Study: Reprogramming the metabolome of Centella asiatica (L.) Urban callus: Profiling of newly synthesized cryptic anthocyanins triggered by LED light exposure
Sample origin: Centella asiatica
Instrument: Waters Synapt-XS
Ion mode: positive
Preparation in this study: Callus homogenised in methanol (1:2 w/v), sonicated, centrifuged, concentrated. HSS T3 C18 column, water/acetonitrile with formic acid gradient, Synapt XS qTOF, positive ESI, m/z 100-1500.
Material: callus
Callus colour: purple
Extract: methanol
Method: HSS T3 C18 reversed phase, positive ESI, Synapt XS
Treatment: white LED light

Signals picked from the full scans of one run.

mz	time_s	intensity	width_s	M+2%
279.117	2	2.2e3	20	-
279.117	35	1.6e3	11	-
169.061	40	5.9e2	3	-
151.049	42	3.0e4	3	-
219.002	42	5.1e3	2	28
152.050	42	5.0e3	4	-
224.007	42	4.1e3	2	-
153.047	42	4.1e3	3	-
266.040	42	2.6e3	2	-
267.037	42	2.3e3	2	8
226.006	42	1.3e3	2	-
242.021	42	2.1e4	2	27
265.038	42	7.9e3	2	-
110.018	42	7.6e3	3	15
239.986	42	2.9e3	2	13
234.982	42	2.4e3	2	-
216.969	42	1.6e3	2	-
225.007	42	1.3e3	2	-
259.999	42	9.8e2	2	-
245.019	42	8.3e2	3	-
255.964	42	7.4e2	2	-
348.973	42	6.4e2	2	-
304.993	42	6.3e2	3	-
258.000	42	5.9e3	2	-
185.040	42	1.3e3	2	-
156.027	42	1.1e3	4	-
281.018	42	1.0e3	2	-
200.989	42	8.6e2	2	-
250.960	42	6.2e2	2	-
167.028	42	4.8e3	3	-
125.997	42	2.4e3	3	-
273.979	42	8.1e2	2	-
272.974	42	6.7e2	2	-
182.005	43	1.1e3	3	-
142.110	43	8.5e2	2	-
147.125	44	2.8e3	1	-
156.056	45	9.1e2	2	-
223.044	46	1.2e3	3	-
526.803	46	3.2e3	3	38
442.834	46	2.6e3	3	-
544.777	46	1.7e3	3	-
510.829	46	1.4e3	3	-
190.928	46	1.3e3	3	-
426.859	46	9.4e2	3	-
258.922	46	8.7e2	3	-
626.746	46	6.9e2	3	-
594.794	46	6.0e2	3	-
360.865	46	6.3e2	3	-
342.891	46	5.8e2	4	-
290.873	47	1.9e4	3	26
206.904	47	6.8e3	3	-
212.861	47	3.7e3	1	-
374.842	47	1.9e3	3	-
208.902	47	1.2e3	3	-
296.831	47	9.2e2	1	-
380.798	47	8.8e2	2	-
214.859	47	8.6e2	1	-
364.823	47	6.5e2	1	-
274.896	47	7.1e3	3	20
358.866	47	2.0e3	3	-
122.935	47	1.0e3	3	-
444.834	47	9.4e2	3	-
464.769	47	7.2e2	1	-
460.810	47	1.1e3	3	-
542.779	47	3.6e3	3	-
458.811	47	2.9e3	3	-
376.841	47	6.5e2	3	-
232.009	48	2.0e3	1	-
418.990	48	1.9e3	1	-
403.017	48	9.0e2	1	-
213.094	48	1.5e4	1	7
251.053	48	1.4e4	1	10
335.021	48	2.4e3	1	-
235.077	48	2.2e3	1	-
194.049	48	1.0e3	2	-
189.177	48	1.0e4	1	-
197.118	48	1.2e3	1	-
145.158	48	1.1e3	1	-
387.220	48	9.7e2	1	-
425.180	48	8.0e2	1	-
212.869	49	1.8e3	1	-
181.977	49	7.2e2	1	-
175.135	49	6.5e4	2	1
292.222	49	1.3e3	1	-
158.106	49	7.8e2	1	-
164.088	49	4.0e3	5	-
156.090	49	2.8e3	2	-
241.052	49	8.5e2	1	-
188.192	49	8.2e3	1	-
310.855	49	9.1e2	2	-
219.046	49	3.9e3	1	-
246.201	49	1.7e3	2	-
174.911	49	1.3e3	3	-
203.070	49	1.1e3	1	-
262.161	49	8.6e2	2	-
279.116	50	7.6e2	6	-
198.115	50	6.5e2	1	-
299.018	50	1.2e3	2	-
279.070	50	1.2e3	2	-
320.992	50	6.0e2	1	-
